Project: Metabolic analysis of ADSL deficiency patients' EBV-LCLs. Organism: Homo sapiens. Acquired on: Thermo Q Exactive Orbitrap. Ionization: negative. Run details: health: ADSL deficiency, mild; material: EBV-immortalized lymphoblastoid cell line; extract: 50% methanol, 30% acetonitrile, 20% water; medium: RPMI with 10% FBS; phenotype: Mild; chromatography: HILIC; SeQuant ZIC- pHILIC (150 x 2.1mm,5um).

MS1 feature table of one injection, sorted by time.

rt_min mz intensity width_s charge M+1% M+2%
13.53 164.035 1.6e5 297 - - -
13.53 125.061 4.8e4 113 - - -
13.55 290.968 1.1e5 10 - - -
13.57 96.978 2.7e5 13 - - -
13.57 158.082 8.3e4 253 - - -
13.59 129.092 5.7e5 5 - - -
13.59 125.900 1.2e5 19 - - -
13.61 73.030 3.9e5 8 - - -
13.61 78.919 3.2e5 6 - - -
13.61 175.025 8.7e4 18 - - -
13.63 76.970 2.4e5 18 - - -
13.63 604.071 1.9e5 9 1 29 -
13.63 192.920 1.4e5 179 - - -
13.65 96.977 2.5e5 14 - - -
13.67 102.056 6.9e5 8 - - -
13.70 78.959 4.7e5 5 - - -
13.70 177.040 5.2e4 24 - - -
13.70 96.973 4.9e4 27 - - -
13.72 87.009 2.8e5 8 - - -
13.76 115.040 4.3e5 11 - - -
13.76 98.025 3.9e5 26 - - -
13.76 85.030 2.8e5 14 - - -
13.76 78.919 2.8e5 13 - - -
13.76 442.018 1.6e5 26 - - -
13.76 366.857 6.4e4 64 - - -
13.78 76.970 2.3e5 9 - - -
13.78 126.905 1.6e5 337 - - -
13.80 199.098 7.0e4 83 - - -
13.82 482.962 5.0e5 33 1 12 -
13.82 125.900 1.3e5 13 - - -
13.84 105.936 5.6e5 81 - - -
13.84 76.970 2.2e5 10 - - -
13.84 227.129 4.9e4 113 - - -
13.84 109.041 4.8e4 91 - - -
13.89 232.925 1.8e5 155 - - -
13.89 230.530 7.3e4 6 - - -
13.89 251.962 6.8e4 24 - - -
13.91 85.030 2.8e5 17 - - -
13.91 264.909 1.8e5 150 - - -
13.91 258.892 1.0e5 124 - - -
13.91 370.873 1.0e5 135 - - -
13.93 80.917 3.4e5 27 - - -
13.93 219.164 8.5e4 27 - - -
13.93 504.930 7.4e4 36 - - -
13.95 73.030 4.3e5 19 - - -
13.95 96.960 1.9e5 66 - - -
13.95 192.023 1.3e5 27 - - -
13.95 422.088 9.1e4 10 - - -
13.95 248.024 7.0e4 13 - - -
13.97 102.056 7.2e5 37 - - -
13.97 78.959 4.0e5 13 - - -
13.99 94.993 1.9e5 6 - - -
14.02 198.937 4.9e4 68 - - -
14.04 87.009 2.8e5 9 - - -
14.04 170.102 4.8e4 139 - - -
14.06 115.040 4.4e5 42 - - -
14.06 125.900 1.2e5 19 - - -
14.06 115.004 1.1e5 38 - - -
14.08 76.970 2.4e5 13 - - -
14.10 98.025 3.9e5 56 - - -
14.10 330.881 1.1e5 139 - - -
14.10 96.971 9.0e4 6 - - -
14.12 133.014 5.1e5 38 - - -
14.12 78.919 2.9e5 17 - - -
14.12 154.947 2.2e5 185 - - -
14.12 579.028 1.6e5 9 - - -
14.14 167.071 4.8e4 56 - - -
14.17 144.975 6.4e5 14 - - -
14.17 123.946 6.5e4 6 - - -
14.17 253.145 5.7e4 68 - - -
14.19 129.092 5.7e5 13 - - -
14.19 87.009 2.9e5 18 - - -
14.19 134.895 7.4e4 14 - - -
14.21 96.977 2.6e5 60 - - -
14.21 174.955 1.3e5 166 - - -
14.25 219.187 1.1e5 46 - - -
14.25 170.082 7.6e4 271 - - -
14.25 481.978 6.1e4 54 - - -
14.25 219.208 5.4e4 15 - - -
14.27 73.030 3.8e5 10 - - -
14.27 85.030 2.9e5 15 - - -
14.29 125.900 1.2e5 23 - - -
14.29 406.850 5.3e4 62 - - -
14.32 78.959 3.3e5 20 - - -
14.32 96.971 7.3e4 6 - - -
14.32 185.046 5.0e4 32 - - -
14.34 95.980 3.7e5 11 - - -
14.38 280.874 8.2e4 141 - - -
14.40 224.916 3.1e5 174 - - -
14.40 346.845 8.4e4 139 - - -
14.40 219.164 8.3e4 47 - - -
14.44 102.056 6.6e5 32 - - -
14.46 131.083 1.2e5 17 - - -
14.48 87.009 3.3e5 9 - - -
14.50 76.970 2.3e5 15 - - -
14.55 80.917 3.2e5 18 - - -
14.55 196.903 1.5e5 131 - - -
14.55 125.900 1.2e5 22 - - -
14.57 195.906 6.0e5 169 - - -
14.57 129.092 5.4e5 11 - - -
14.57 80.012 3.1e5 8 - - -
14.57 436.845 6.4e4 106 - - -
14.59 95.980 3.7e5 17 - - -
14.61 115.040 4.3e5 13 1 8 -
14.63 144.975 7.1e5 33 - - -
14.63 78.959 2.5e5 10 - - -
14.65 85.030 2.7e5 15 - - -
14.65 192.911 2.4e5 120 - - -
14.65 123.946 9.5e4 11 - - -
14.65 274.881 5.2e4 63 - - -
14.67 76.970 2.3e5 5 - - -
14.67 83.036 9.2e4 274 - - -
14.72 115.004 9.7e4 144 - - -
14.74 196.910 6.3e4 52 - - -
14.76 78.919 3.1e5 33 - - -
14.76 125.900 1.0e5 10 - - -
14.76 209.009 5.7e4 13 - - -
14.78 219.187 9.8e4 36 - - -
14.78 358.901 5.1e4 14 - - -
14.80 129.092 5.2e5 9 - - -
14.80 80.012 3.5e5 32 - - -
14.80 78.959 2.3e5 10 - - -
14.80 76.970 2.2e5 6 - - -
14.80 183.077 5.3e4 119 - - -
14.82 80.917 3.6e5 9 - - -
14.82 173.957 1.8e5 208 - - -
14.82 216.051 6.1e4 10 - - -
14.84 302.052 3.4e5 10 - - -
14.84 87.009 2.9e5 40 - - -
14.84 342.045 1.0e5 8 - - -
14.84 159.528 6.9e4 10 - - -
14.84 277.145 5.8e4 36 - - -
14.87 115.040 4.7e5 15 - - -
14.87 94.993 2.6e5 8 - - -
14.89 85.030 2.9e5 14 - - -
14.93 102.056 6.2e5 11 - - -
14.93 125.900 1.1e5 25 - - -
14.93 159.030 4.8e4 113 - - -
14.99 78.959 2.0e5 14 - - -
14.99 118.927 6.9e4 65 - - -
14.99 338.989 6.4e4 120 - - -
14.99 521.984 5.2e4 53 - - -
15.01 94.993 3.4e5 19 - - -
15.01 76.970 2.1e5 8 - - -
15.01 219.184 8.3e4 29 - - -
15.01 197.082 5.2e4 50 - - -
15.04 115.040 4.4e5 23 - - -
15.04 98.025 3.6e5 10 - - -
15.04 80.917 3.1e5 8 - - -
15.04 85.030 2.5e5 6 - - -
15.08 129.092 5.2e5 8 - - -
15.08 143.916 2.2e5 117 - - -
15.10 102.056 5.9e5 5 - - -
15.10 219.164 8.4e4 48 - - -
15.10 219.208 6.3e4 13 - - -
15.10 96.971 5.8e4 11 - - -
15.16 76.970 2.3e5 6 - - -
15.18 73.030 3.6e5 5 - - -
15.21 78.959 2.0e5 8 - - -
15.23 76.970 2.0e5 8 - - -
15.25 80.917 3.1e5 14 - - -
15.25 103.999 2.0e5 111 - - -
15.29 73.030 3.9e5 10 - - -
15.31 129.092 5.3e5 14 - - -
15.31 125.900 1.2e5 52 - - -
15.33 95.980 3.7e5 52 - - -
15.33 78.919 3.1e5 18 - - -
15.38 85.030 2.7e5 24 - - -
15.38 145.098 1.6e5 15 - - -
15.40 76.970 2.2e5 17 - - -
15.42 73.030 4.0e5 20 - - -
15.44 96.960 1.1e5 153 - - -
15.46 80.917 3.3e5 15 - - -
15.48 102.056 6.1e5 13 - - -
15.48 96.977 2.5e5 65 - - -
15.50 219.186 8.4e4 33 - - -
15.57 102.056 6.7e5 5 - - -
15.57 129.092 5.2e5 14 - - -
15.57 115.040 4.3e5 36 - - -
15.57 101.024 3.6e5 303 - - -
15.63 98.025 3.5e5 69 - - -
15.63 219.186 8.5e4 51 - - -
15.65 102.056 7.2e5 9 1 5 -
15.65 129.092 5.1e5 13 - - -
15.65 87.009 3.4e5 70 - - -
15.65 137.036 7.4e4 324 - - -
15.67 116.935 4.9e4 61 - - -
15.71 290.988 4.9e4 70 - - -
15.74 85.030 3.0e5 48 - - -
15.76 73.030 3.9e5 9 - - -
15.78 98.967 2.0e5 488 - - -
15.78 293.176 1.1e5 341 - - -
15.80 95.980 3.5e5 43 - - -
15.80 235.079 1.0e5 10 - - -
15.80 301.051 8.7e4 13 - - -
15.80 156.078 4.9e4 14 - - -
15.82 131.083 3.6e5 14 - - -
15.82 195.086 2.9e5 13 - - -
15.82 193.072 1.1e5 200 - - -
15.82 219.164 8.7e4 138 - - -
